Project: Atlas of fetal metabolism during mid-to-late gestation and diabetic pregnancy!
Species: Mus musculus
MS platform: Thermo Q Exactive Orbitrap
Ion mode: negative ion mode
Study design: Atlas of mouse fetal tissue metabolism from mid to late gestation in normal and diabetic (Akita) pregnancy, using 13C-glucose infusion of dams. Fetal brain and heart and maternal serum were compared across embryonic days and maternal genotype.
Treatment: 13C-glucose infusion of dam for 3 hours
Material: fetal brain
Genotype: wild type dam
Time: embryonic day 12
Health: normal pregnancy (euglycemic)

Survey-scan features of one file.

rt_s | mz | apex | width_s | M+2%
552 | 630.8134 | 3.6e4 | 19 | -
552 | 356.8592 | 3.6e4 | 22 | -
552 | 402.9653 | 3.4e4 | 19 | -
552 | 379.0263 | 3.4e4 | 13 | -
552 | 135.0614 | 3.3e4 | 16 | -
555 | 480.9786 | 2.2e5 | 22 | -
555 | 303.0102 | 1.7e5 | 19 | -
555 | 308.0553 | 1.2e5 | 41 | -
555 | 338.9863 | 1.1e5 | 13 | -
555 | 135.0366 | 1.1e5 | 16 | -
555 | 132.9994 | 8.8e4 | 28 | -
555 | 292.0412 | 8.5e4 | 19 | -
555 | 502.9477 | 7.4e4 | 22 | -
555 | 336.8847 | 7.1e4 | 28 | -
555 | 341.9966 | 6.9e4 | 13 | -
555 | 306.0202 | 6.8e4 | 13 | -
555 | 305.0169 | 5.2e4 | 16 | -
555 | 250.9702 | 5.2e4 | 19 | -
555 | 272.9457 | 3.4e4 | 25 | -
555 | 484.0130 | 3.0e4 | 13 | -
555 | 312.9753 | 2.5e4 | 19 | -
559 | 118.9496 | 8.9e4 | 44 | -
559 | 535.0330 | 7.9e4 | 19 | -
559 | 348.0231 | 7.5e4 | 16 | -
559 | 146.0075 | 5.8e4 | 19 | -
559 | 190.9497 | 4.9e4 | 16 | -
559 | 136.9601 | 4.6e4 | 38 | -
559 | 207.0465 | 4.4e4 | 35 | -
559 | 304.9802 | 4.3e4 | 28 | -
559 | 426.9110 | 3.1e4 | 16 | -
559 | 180.9500 | 3.0e4 | 35 | -
559 | 94.9909 | 2.7e4 | 13 | -
559 | 417.0176 | 2.4e4 | 22 | -
559 | 184.9880 | 2.3e4 | 31 | -
562 | 422.0233 | 1.3e5 | 13 | -
562 | 242.0321 | 1.0e5 | 25 | -
562 | 319.0414 | 9.6e4 | 35 | 22
562 | 135.0103 | 8.7e4 | 19 | -
562 | 326.9713 | 7.1e4 | 16 | -
562 | 228.9947 | 5.8e4 | 16 | -
562 | 368.9976 | 5.5e4 | 16 | -
562 | 182.0109 | 5.3e4 | 22 | -
562 | 135.0322 | 4.1e4 | 22 | -
562 | 387.0896 | 4.1e4 | 13 | -
562 | 522.0364 | 3.3e4 | 16 | -
562 | 152.9251 | 2.8e4 | 90 | -
562 | 425.0356 | 2.6e4 | 13 | -
562 | 314.0356 | 1.8e4 | 16 | -
565 | 365.9876 | 2.2e5 | 19 | -
565 | 183.9996 | 1.3e5 | 19 | -
565 | 152.9842 | 8.1e4 | 35 | -
565 | 285.0285 | 7.8e4 | 19 | -
565 | 283.5235 | 7.6e4 | 19 | -
565 | 346.9455 | 6.5e4 | 22 | -
565 | 182.9536 | 6.2e4 | 28 | -
565 | 685.0019 | 5.4e4 | 16 | -
565 | 328.9349 | 4.9e4 | 19 | -
565 | 587.0258 | 4.7e4 | 16 | -
565 | 207.0026 | 4.1e4 | 28 | -
565 | 181.0124 | 3.6e4 | 38 | -
565 | 576.0803 | 3.6e4 | 16 | -
565 | 390.9521 | 3.4e4 | 19 | -
565 | 307.1490 | 3.3e4 | 19 | -
565 | 158.9421 | 2.7e4 | 16 | -
565 | 258.9760 | 2.5e4 | 25 | -
565 | 364.9555 | 2.3e4 | 16 | -
568 | 293.9672 | 1.7e5 | 19 | -
568 | 425.0778 | 1.0e5 | 19 | -
568 | 183.0026 | 8.8e4 | 22 | -
568 | 391.0236 | 4.4e4 | 16 | -
568 | 284.5269 | 3.4e4 | 12 | -
568 | 701.9377 | 3.2e4 | 22 | -
568 | 310.9862 | 3.0e4 | 35 | -
568 | 196.9892 | 2.7e4 | 22 | -
568 | 196.0179 | 2.3e4 | 19 | -
568 | 141.0901 | 1.8e4 | 530 | -
568 | 170.0803 | 1.4e4 | 78 | -
571 | 134.0450 | 1.5e5 | 9 | -
571 | 135.0111 | 1.0e5 | 19 | -
571 | 139.0129 | 9.9e4 | 19 | -
571 | 182.9355 | 8.5e4 | 150 | -
571 | 723.9068 | 6.6e4 | 32 | -
571 | 536.0658 | 6.4e4 | 19 | -
571 | 135.0433 | 5.9e4 | 54 | -
571 | 546.4984 | 5.2e4 | 13 | -
571 | 79.9552 | 5.1e4 | 28 | -
571 | 176.0180 | 4.4e4 | 22 | -
571 | 371.9440 | 3.9e4 | 16 | -
571 | 294.0451 | 3.7e4 | 25 | -
571 | 226.0008 | 2.9e4 | 25 | -
571 | 104.0334 | 2.9e4 | 19 | -
571 | 665.2108 | 2.7e4 | 16 | -
571 | 219.9763 | 2.3e4 | 16 | -
571 | 91.2422 | 1.7e4 | 19 | -
574 | 372.0329 | 1.8e5 | 16 | -
574 | 276.9790 | 1.4e5 | 22 | -
574 | 241.0101 | 1.3e5 | 19 | -
574 | 565.9573 | 1.3e5 | 22 | -
574 | 505.9453 | 9.7e4 | 19 | -
574 | 576.9446 | 9.3e4 | 25 | -
574 | 373.0365 | 7.8e4 | 16 | -
574 | 429.0290 | 7.8e4 | 19 | -
574 | 500.9688 | 6.7e4 | 25 | -
574 | 506.1171 | 5.7e4 | 25 | -
574 | 346.0535 | 4.3e4 | 28 | -
574 | 94.9911 | 4.1e4 | 16 | -
574 | 272.4790 | 3.9e4 | 13 | -
574 | 641.9077 | 3.7e4 | 32 | -
574 | 264.9731 | 3.6e4 | 19 | -
574 | 271.4624 | 3.5e4 | 16 | -
574 | 584.9328 | 3.2e4 | 22 | -
574 | 270.0271 | 2.5e4 | 69 | -
574 | 279.4485 | 2.2e4 | 22 | -
574 | 614.9455 | 1.7e4 | 19 | -
577 | 134.0452 | 2.1e5 | 19 | -
577 | 90.9695 | 2.0e5 | 38 | -
577 | 532.9712 | 1.9e5 | 19 | 11
577 | 545.9645 | 1.5e5 | 22 | -
577 | 284.9763 | 1.5e5 | 19 | -
577 | 264.9791 | 1.4e5 | 19 | -
577 | 570.9596 | 1.4e5 | 22 | 16
577 | 543.9308 | 1.4e5 | 25 | -
577 | 406.0035 | 1.3e5 | 31 | -
577 | 528.4552 | 1.2e5 | 22 | 27
577 | 265.9824 | 1.1e5 | 19 | -
577 | 408.0090 | 1.0e5 | 22 | -
577 | 158.9231 | 9.1e4 | 22 | -
577 | 135.0456 | 8.8e4 | 44 | -
577 | 178.0443 | 6.5e4 | 16 | -
577 | 770.4663 | 6.2e4 | 16 | -
577 | 431.0363 | 6.0e4 | 19 | -
577 | 781.4526 | 5.9e4 | 16 | -
577 | 392.9007 | 5.9e4 | 19 | -
577 | 524.9583 | 5.4e4 | 19 | -
577 | 535.9433 | 4.3e4 | 25 | -
577 | 134.9593 | 4.1e4 | 42 | -
577 | 178.9013 | 4.1e4 | 73 | -
577 | 583.9612 | 4.0e4 | 25 | -
577 | 126.4971 | 3.9e4 | 19 | -
577 | 456.0184 | 3.2e4 | 13 | -
577 | 312.4617 | 3.2e4 | 35 | -
577 | 323.0265 | 2.9e4 | 16 | -
577 | 260.8580 | 2.9e4 | 19 | -
577 | 587.9751 | 2.9e4 | 16 | -
577 | 158.9181 | 2.6e4 | 19 | -
577 | 561.9414 | 2.5e4 | 22 | -
577 | 295.0220 | 2.4e4 | 19 | -
577 | 717.0710 | 2.4e4 | 32 | -
577 | 139.0050 | 2.1e4 | 45 | -
577 | 210.9993 | 1.9e4 | 13 | -
577 | 122.0229 | 1.4e4 | 334 | -
581 | 296.0062 | 1.9e5 | 86 | -
581 | 177.0409 | 1.8e5 | 16 | -
581 | 254.9894 | 1.2e5 | 19 | -
581 | 282.0271 | 7.7e4 | 22 | -
581 | 467.0412 | 6.3e4 | 19 | -
581 | 308.9763 | 5.7e4 | 22 | -
581 | 766.0130 | 4.2e4 | 16 | -
581 | 587.9339 | 4.1e4 | 25 | -
581 | 559.9032 | 4.1e4 | 22 | -
581 | 830.4418 | 4.1e4 | 16 | -
581 | 273.0114 | 3.6e4 | 22 | -
581 | 538.9453 | 3.5e4 | 25 | -
581 | 230.9950 | 3.3e4 | 19 | -
581 | 318.9983 | 3.1e4 | 13 | -
581 | 317.0969 | 2.5e4 | 13 | -
581 | 748.0503 | 2.2e4 | 16 | -
581 | 509.9447 | 2.0e4 | 22 | -
581 | 567.4615 | 1.9e4 | 19 | -
581 | 793.4401 | 1.7e4 | 13 | -
584 | 356.9971 | 1.6e5 | 19 | 18
584 | 742.0638 | 8.6e4 | 19 | -
584 | 313.0329 | 4.7e4 | 38 | -
584 | 506.0990 | 3.7e4 | 28 | -
584 | 198.9863 | 3.4e4 | 16 | -
584 | 360.0072 | 3.2e4 | 16 | -
584 | 363.0174 | 3.0e4 | 19 | -
584 | 309.5043 | 2.7e4 | 13 | -
584 | 144.1091 | 2.0e4 | 147 | -
584 | 237.0898 | 1.8e4 | 510 | -
584 | 546.9344 | 1.8e4 | 16 | -
584 | 155.0079 | 1.6e4 | 16 | -
587 | 549.9345 | 1.1e5 | 35 | 18
587 | 373.0977 | 5.2e4 | 19 | -
587 | 645.9187 | 2.0e4 | 32 | -
587 | 136.0133 | 1.8e4 | 23 | -
587 | 225.0134 | 1.7e4 | 26 | -
587 | 378.9786 | 1.4e4 | 19 | -
590 | 274.1392 | 1.4e5 | 19 | -
590 | 393.0052 | 8.1e4 | 19 | -
590 | 500.0791 | 6.7e4 | 13 | -
590 | 647.9122 | 6.1e4 | 35 | -
590 | 302.1451 | 5.8e4 | 19 | -
590 | 349.0519 | 4.4e4 | 26 | -
590 | 339.0339 | 3.5e4 | 35 | -
590 | 407.0502 | 3.1e4 | 16 | -
590 | 565.9122 | 2.3e4 | 29 | -
590 | 396.0146 | 2.3e4 | 16 | -
590 | 235.0441 | 2.3e4 | 16 | -
590 | 388.9631 | 2.3e4 | 35 | -
590 | 745.8892 | 1.9e4 | 16 | -
590 | 254.0324 | 1.7e4 | 13 | -
590 | 171.0752 | 1.5e4 | 123 | -
590 | 265.9712 | 1.3e4 | 16 | -
593 | 461.0242 | 1.1e5 | 16 | -
593 | 511.1015 | 7.9e4 | 16 | -
593 | 563.1090 | 5.6e4 | 13 | -
593 | 262.9613 | 4.9e4 | 29 | -
593 | 149.0071 | 3.9e4 | 26 | -
593 | 184.9660 | 3.9e4 | 16 | -
593 | 180.9504 | 2.3e4 | 150 | -
593 | 119.0331 | 1.7e4 | 95 | -
593 | 307.0783 | 1.3e4 | 43 | -
597 | 325.0630 | 1.1e5 | 13 | -
597 | 492.0831 | 1.0e5 | 13 | -
597 | 607.1703 | 1.0e5 | 17 | -
597 | 130.0309 | 7.8e4 | 20 | -
597 | 216.9265 | 6.4e4 | 23 | -
597 | 443.0135 | 6.0e4 | 16 | -
597 | 423.0396 | 4.6e4 | 13 | -
597 | 194.9040 | 3.9e4 | 19 | -
597 | 282.9607 | 3.9e4 | 23 | -
597 | 495.1072 | 3.2e4 | 17 | -
597 | 289.9929 | 2.6e4 | 17 | -
597 | 286.0113 | 2.3e4 | 13 | -
597 | 252.9225 | 2.2e4 | 23 | -
597 | 198.9159 | 2.1e4 | 13 | -
597 | 475.0844 | 2.1e4 | 13 | -
597 | 263.0402 | 2.1e4 | 23 | -
597 | 260.1231 | 1.9e4 | 13 | -
597 | 224.9140 | 1.8e4 | 13 | -
597 | 196.9269 | 1.3e4 | 13 | -
597 | 237.9868 | 1.3e4 | 13 | -
600 | 187.9938 | 1.9e5 | 29 | -
600 | 330.0209 | 8.2e4 | 23 | -
600 | 168.9792 | 6.5e4 | 20 | -
600 | 288.0819 | 4.7e4 | 20 | -
600 | 158.9420 | 4.6e4 | 20 | -
600 | 195.0061 | 4.0e4 | 16 | -
600 | 226.9400 | 2.8e4 | 16 | -
600 | 182.0077 | 2.8e4 | 20 | -
600 | 314.9033 | 2.0e4 | 16 | -
600 | 140.9762 | 1.6e4 | 40 | -
600 | 172.0232 | 1.3e4 | 17 | -
603 | 338.0642 | 1.1e5 | 16 | -
603 | 211.9946 | 9.5e4 | 17 | -
603 | 505.0736 | 6.4e4 | 13 | -
603 | 94.9911 | 4.2e4 | 29 | -
607 | 236.0216 | 2.2e5 | 17 | -
607 | 200.9844 | 2.2e5 | 23 | -
607 | 289.0660 | 1.7e5 | 17 | -
607 | 313.0020 | 7.6e4 | 37 | -
607 | 118.9967 | 5.9e4 | 43 | -
607 | 271.0555 | 4.2e4 | 13 | -
607 | 580.5380 | 3.7e4 | 17 | -
607 | 618.5350 | 3.2e4 | 20 | -
607 | 183.0282 | 3.0e4 | 39 | -
607 | 182.9454 | 2.5e4 | 126 | -
607 | 390.9788 | 2.1e4 | 33 | -
607 | 747.0658 | 2.1e4 | 20 | -
607 | 169.1215 | 1.2e4 | 20 | -
607 | 174.0388 | 1.2e4 | 27 | -
607 | 183.1007 | 1.2e4 | 26 | -
607 | 361.1482 | 1.2e4 | 40 | -
607 | 215.0544 | 1.2e4 | 26 | -
607 | 228.2031 | 1.0e4 | 30 | -
610 | 667.0601 | 2.2e5 | 16 | 61
610 | 306.0649 | 1.5e5 | 16 | -
610 | 731.0976 | 1.4e5 | 26 | 14
610 | 569.5476 | 1.1e5 | 20 | -
610 | 655.1059 | 7.6e4 | 23 | -
610 | 649.0928 | 6.3e4 | 20 | 31
610 | 333.0263 | 5.6e4 | 16 | -
610 | 380.0126 | 5.1e4 | 27 | -
610 | 822.2276 | 4.5e4 | 23 | -
610 | 307.1492 | 4.2e4 | 37 | -
610 | 966.2024 | 3.5e4 | 13 | -
610 | 753.0781 | 3.4e4 | 26 | -
610 | 203.0416 | 3.3e4 | 13 | -
610 | 318.0919 | 3.3e4 | 16 | -
610 | 152.7864 | 3.1e4 | 16 | -
610 | 306.5719 | 2.9e4 | 16 | -
610 | 70.3480 | 2.8e4 | 16 | -
610 | 334.0242 | 2.7e4 | 13 | -
610 | 682.1077 | 2.5e4 | 16 | -
610 | 630.1144 | 2.3e4 | 13 | -
610 | 622.1241 | 2.3e4 | 13 | -
610 | 977.1940 | 2.3e4 | 13 | -
610 | 152.5327 | 2.3e4 | 13 | -
610 | 182.8969 | 2.1e4 | 81 | -
610 | 304.0591 | 1.9e4 | 13 | -
610 | 312.0058 | 1.8e4 | 30 | -
610 | 182.9426 | 1.7e4 | 53 | -
610 | 807.0924 | 1.6e4 | 16 | -
610 | 630.0259 | 1.1e4 | 13 | -
613 | 320.0600 | 8.5e4 | 20 | -
613 | 254.9799 | 7.8e4 | 20 | -
613 | 293.5323 | 4.1e4 | 17 | -
613 | 611.3161 | 3.0e4 | 20 | -
613 | 205.0333 | 2.8e4 | 27 | -
613 | 156.0030 | 2.7e4 | 20 | -
613 | 322.0668 | 2.7e4 | 13 | -
613 | 184.0594 | 2.4e4 | 62 | -
613 | 223.0078 | 1.8e4 | 20 | -
613 | 100.9862 | 1.7e4 | 16 | -
613 | 188.0910 | 1.1e4 | 33 | -
613 | 129.9983 | 1.0e4 | 20 | -
616 | 744.0793 | 1.9e5 | 20 | 13
616 | 588.0709 | 1.7e5 | 20 | 16
616 | 371.5358 | 1.3e5 | 20 | -
616 | 200.9634 | 9.2e4 | 17 | -
616 | 356.3849 | 8.2e4 | 20 | -
616 | 209.9740 | 7.6e4 | 17 | -
616 | 175.9967 | 6.6e4 | 17 | -
616 | 110.9681 | 6.2e4 | 17 | -
616 | 270.9373 | 6.0e4 | 17 | -
616 | 88.9771 | 5.1e4 | 13 | -
616 | 267.0370 | 4.5e4 | 17 | -
616 | 554.1191 | 4.3e4 | 17 | -
616 | 184.9660 | 3.8e4 | 33 | -
616 | 132.9931 | 3.3e4 | 20 | -
616 | 275.0866 | 3.0e4 | 23 | -
616 | 208.9448 | 2.8e4 | 13 | -
616 | 116.9810 | 2.5e4 | 27 | -
616 | 267.2878 | 2.0e4 | 13 | -
616 | 128.9661 | 1.9e4 | 13 | -
616 | 274.9793 | 1.9e4 | 17 | -
616 | 300.0741 | 1.7e4 | 13 | -
616 | 252.4758 | 1.5e4 | 17 | -
616 | 138.9856 | 1.2e4 | 23 | -
616 | 112.9974 | 1.1e4 | 53 | -
620 | 610.1090 | 2.1e5 | 17 | -
620 | 288.9479 | 1.7e5 | 20 | -
620 | 186.9630 | 1.4e5 | 20 | -
620 | 201.1338 | 1.2e5 | 24 | -
620 | 262.9516 | 7.4e4 | 17 | -
620 | 465.9788 | 5.8e4 | 27 | -
620 | 304.5511 | 5.7e4 | 20 | -
620 | 714.2397 | 5.5e4 | 17 | -
620 | 287.9515 | 4.6e4 | 17 | -
620 | 228.9193 | 4.1e4 | 20 | -
620 | 366.9242 | 2.8e4 | 17 | -
620 | 671.1146 | 1.4e4 | 13 | -
623 | 247.0555 | 1.2e5 | 17 | -
623 | 169.9833 | 1.1e5 | 17 | -
623 | 246.0602 | 1.1e5 | 17 | -
623 | 208.9357 | 6.7e4 | 17 | -
623 | 182.9539 | 6.2e4 | 87 | -
623 | 244.9507 | 4.0e4 | 13 | -
623 | 96.9473 | 3.8e4 | 10 | -
623 | 96.9705 | 3.3e4 | 40 | -
623 | 229.0449 | 2.5e4 | 14 | -
626 | 270.9237 | 1.8e5 | 17 | -
626 | 344.0269 | 1.2e5 | 10 | -
626 | 252.9131 | 9.7e4 | 17 | -
626 | 216.9167 | 9.1e4 | 17 | -
626 | 308.0460 | 8.3e4 | 17 | -
626 | 176.9247 | 6.1e4 | 14 | -
626 | 158.9326 | 6.0e4 | 17 | -
626 | 348.9003 | 4.8e4 | 14 | -
626 | 302.9645 | 4.4e4 | 14 | -
626 | 136.9381 | 3.7e4 | 14 | -
626 | 232.8816 | 3.7e4 | 14 | -
626 | 395.0851 | 3.7e4 | 17 | -
626 | 152.9157 | 3.2e4 | 17 | -
626 | 238.8991 | 2.7e4 | 14 | -
626 | 401.0478 | 2.1e4 | 14 | -
626 | 88.9946 | 2.0e4 | 17 | -
626 | 603.9518 | 1.8e4 | 14 | -
626 | 314.8936 | 1.5e4 | 14 | -
630 | 282.9513 | 1.2e5 | 17 | -
630 | 196.9297 | 9.9e4 | 14 | -
630 | 195.9250 | 8.6e4 | 14 | -
630 | 306.9958 | 6.5e4 | 14 | -
630 | 254.9893 | 6.3e4 | 17 | -
630 | 272.9126 | 5.5e4 | 17 | -
630 | 254.9021 | 5.1e4 | 17 | -
630 | 96.9549 | 4.7e4 | 17 | -
630 | 97.9576 | 4.6e4 | 21 | -
630 | 96.9615 | 3.5e4 | 14 | -
630 | 285.9613 | 3.4e4 | 14 | -
630 | 166.9554 | 1.5e4 | 17 | -
630 | 232.9780 | 1.4e4 | 14 | -
630 | 251.1635 | 1.1e4 | 20 | -
633 | 275.0157 | 4.1e4 | 23 | -
633 | 184.9661 | 4.0e4 | 34 | -
633 | 105.9340 | 3.3e4 | 116 | -
633 | 273.0001 | 2.7e4 | 14 | -
633 | 358.9999 | 1.3e4 | 17 | -
637 | 526.9069 | 1.2e5 | 27 | 13
637 | 252.9584 | 1.1e5 | 20 | -
637 | 602.9019 | 7.7e4 | 20 | 25
637 | 520.9031 | 6.8e4 | 24 | -
637 | 522.9375 | 6.2e4 | 24 | -
637 | 265.4657 | 5.6e4 | 24 | -
637 | 542.9259 | 5.2e4 | 17 | -
637 | 580.9288 | 4.4e4 | 17 | -
637 | 586.0568 | 4.0e4 | 17 | -
637 | 624.8833 | 3.9e4 | 20 | -
637 | 291.9953 | 3.8e4 | 13 | -
